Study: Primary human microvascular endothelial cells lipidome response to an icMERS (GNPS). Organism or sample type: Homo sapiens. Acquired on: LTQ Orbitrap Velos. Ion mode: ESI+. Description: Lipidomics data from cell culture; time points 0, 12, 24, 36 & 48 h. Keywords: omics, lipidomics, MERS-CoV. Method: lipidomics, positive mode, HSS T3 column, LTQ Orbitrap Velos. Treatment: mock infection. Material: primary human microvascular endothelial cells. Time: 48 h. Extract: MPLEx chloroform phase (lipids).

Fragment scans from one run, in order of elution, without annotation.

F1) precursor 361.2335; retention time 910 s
> 149.1595 12
> 261.1640 38
> 287.2988 11
> 303.1323 15
> 305.2372 13
> 315.2373 13
> 319.3268 11
> 325.3605 19
> 333.1982 11
> 343.2385 100

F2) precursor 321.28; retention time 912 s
> 123.1503 8
> 137.0963 7
> 149.1035 11
> 151.1087 8
> 209.1424 18
> 235.1887 7
> 263.2605 12
> 265.1678 18
> 285.2871 11
> 303.3079 100

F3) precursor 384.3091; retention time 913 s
> 227.0975 58
> 255.1077 36
> 262.2776 10
> 271.1591 9
> 272.1447 11
> 328.1773 6
> 339.2633 100
> 349.2655 7
> 366.2907 39
> 367.3122 23

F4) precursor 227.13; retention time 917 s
> 89.1051 10
> 121.0553 9
> 133.0641 35
> 138.9984 11
> 165.1191 100
> 169.1333 12
> 183.1587 5
> 191.1400 15
> 209.1122 44
> 210.2629 5

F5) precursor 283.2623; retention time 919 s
> 99.0860 8
> 123.1093 30
> 137.0946 22
> 141.1155 9
> 151.1239 21
> 163.1955 10
> 177.1922 11
> 227.0853 15
> 247.2437 57
> 265.2073 100

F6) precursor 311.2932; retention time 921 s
> 109.1240 49
> 123.1264 33
> 137.1556 26
> 151.1564 100
> 165.2021 47
> 179.2052 22
> 191.1856 29
> 233.2268 23
> 275.2846 82
> 293.2601 92

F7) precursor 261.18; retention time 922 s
> 135.0612 18
> 149.1174 34
> 163.1662 25
> 177.1167 60
> 187.1640 12
> 191.1617 66
> 205.2102 43
> 217.1515 12
> 233.2822 10
> 243.2004 100

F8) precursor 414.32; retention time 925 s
> 285.1154 3
> 351.4245 6
> 369.2945 6
> 379.4629 2
> 396.4148 12
> 397.3358 100
> 405.8299 2

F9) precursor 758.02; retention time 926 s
> 281.1175 17
> 340.0313 78
> 429.0620 19
> 503.2164 22
> 646.4959 43
> 658.2731 17
> 721.6929 22
> 739.6255 40
> 740.6243 100
> 741.5698 18

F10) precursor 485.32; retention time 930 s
> 116.0630 59
> 133.1309 15
> 198.1436 16
> 291.1736 20
> 335.2740 13
> 359.1620 100
> 392.8440 23
> 438.2843 28
> 467.2960 33
> 468.2885 20

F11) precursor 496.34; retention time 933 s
> 104.0447 6
> 184.0541 40
> 451.2701 2
> 478.3317 100
> 479.3582 10

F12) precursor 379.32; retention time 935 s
> 149.0760 6
> 163.1834 9
> 251.1471 5
> 257.1826 21
> 319.2505 5
> 321.1684 7
> 323.1992 6
> 343.2882 10
> 361.2748 100
> 362.3152 5

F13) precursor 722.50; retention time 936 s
> 121.0644 10
> 131.0700 12
> 133.0856 100
> 147.0801 10
> 165.0907 17
> 177.1117 32
> 247.2052 41
> 273.2207 10
> 291.2313 81
> 335.2575 11

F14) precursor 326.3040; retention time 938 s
> 284.2941 25
> 298.3095 100
> 326.3047 95

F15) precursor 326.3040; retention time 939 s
> 183.0616 21
> 265.2357 3
> 270.2841 4
> 284.3152 9
> 291.3630 3
> 298.3253 57
> 299.2910 3
> 308.2634 28
> 309.2512 24
> 326.3078 100

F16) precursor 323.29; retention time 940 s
> 109.0848 7
> 123.0858 17
> 151.0887 5
> 191.1998 6
> 239.1251 5
> 265.2212 7
> 267.1328 8
> 277.3152 7
> 287.2378 19
> 305.2434 100

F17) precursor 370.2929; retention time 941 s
> 227.1096 69
> 310.3631 4
> 312.3077 5
> 314.2017 10
> 325.2448 7
> 328.2095 5
> 334.3457 8
> 335.3191 5
> 352.3255 85
> 353.2693 100

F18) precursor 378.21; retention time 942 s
> 234.2904 10
> 248.2690 11
> 303.3764 11
> 304.3098 51
> 308.2757 11
> 318.3254 12
> 332.1434 11
> 333.2264 16
> 360.3388 100
> 361.2202 38

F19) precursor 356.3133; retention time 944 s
> 227.0598 52
> 268.2509 98
> 283.2665 10
> 300.2373 24
> 301.2326 19
> 311.3384 21
> 320.2915 33
> 338.3417 59
> 339.2645 100
> 341.3955 11

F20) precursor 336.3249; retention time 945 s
> 95.0850 18
> 97.1006 12
> 109.1008 19
> 111.1164 10
> 114.0909 10
> 123.1165 16
> 135.1165 11
> 301.2880 59
> 319.2986 100
> 336.3245 95

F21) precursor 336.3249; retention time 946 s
> 184.2385 4
> 212.2479 3
> 221.1221 3
> 226.1958 5
> 240.2495 6
> 252.3180 4
> 254.2723 3
> 301.2601 32
> 318.2636 11
> 319.3238 100

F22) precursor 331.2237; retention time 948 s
> 149.1276 7
> 203.1664 4
> 209.1067 6
> 247.2196 6
> 261.1334 100
> 262.2648 4
> 275.1154 4
> 285.2250 5
> 303.1675 9
> 313.2618 26

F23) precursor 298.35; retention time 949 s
> 154.1851 7
> 239.2278 7
> 242.1808 5
> 245.2877 8
> 252.2622 4
> 262.2776 9
> 263.2515 31
> 270.3154 59
> 280.2829 100
> 281.2718 60

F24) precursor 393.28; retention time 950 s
> 263.1510 3
> 271.2356 5
> 281.2015 3
> 309.2836 2
> 335.2874 5
> 337.2423 6
> 347.3124 4
> 357.3591 5
> 375.2884 65
> 376.2800 100

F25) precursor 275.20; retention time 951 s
> 149.1268 24
> 163.2053 10
> 177.0832 16
> 191.1398 64
> 205.1740 37
> 217.2686 10
> 219.1646 21
> 257.2139 70
> 258.0813 10
> 275.2008 100

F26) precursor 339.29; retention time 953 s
> 149.1071 4
> 151.1499 8
> 197.1883 3
> 217.1582 5
> 275.3018 5
> 283.1724 26
> 285.3562 3
> 293.3150 8
> 303.3037 11
> 321.3187 100

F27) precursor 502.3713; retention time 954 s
> 361.2896 41
> 373.1956 20
> 484.5080 13
> 485.4033 100
> 486.1581 2

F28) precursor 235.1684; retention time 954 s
> 135.0801 4
> 137.0595 6
> 147.0802 5
> 151.0750 14
> 161.0958 7
> 165.0907 20
> 179.1064 12
> 193.1218 7
> 217.1583 7
> 235.1688 100

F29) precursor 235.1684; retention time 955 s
> 97.1050 25
> 137.0809 22
> 151.0461 46
> 161.1099 20
> 165.1055 65
> 175.1028 16
> 179.1424 47
> 193.1560 23
> 217.1495 100
> 235.1671 32

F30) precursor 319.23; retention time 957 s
> 135.1424 6
> 137.1819 6
> 149.0605 13
> 151.0719 10
> 179.1286 8
> 197.1461 28
> 217.0968 17
> 263.1627 10
> 273.2077 8
> 301.1881 100
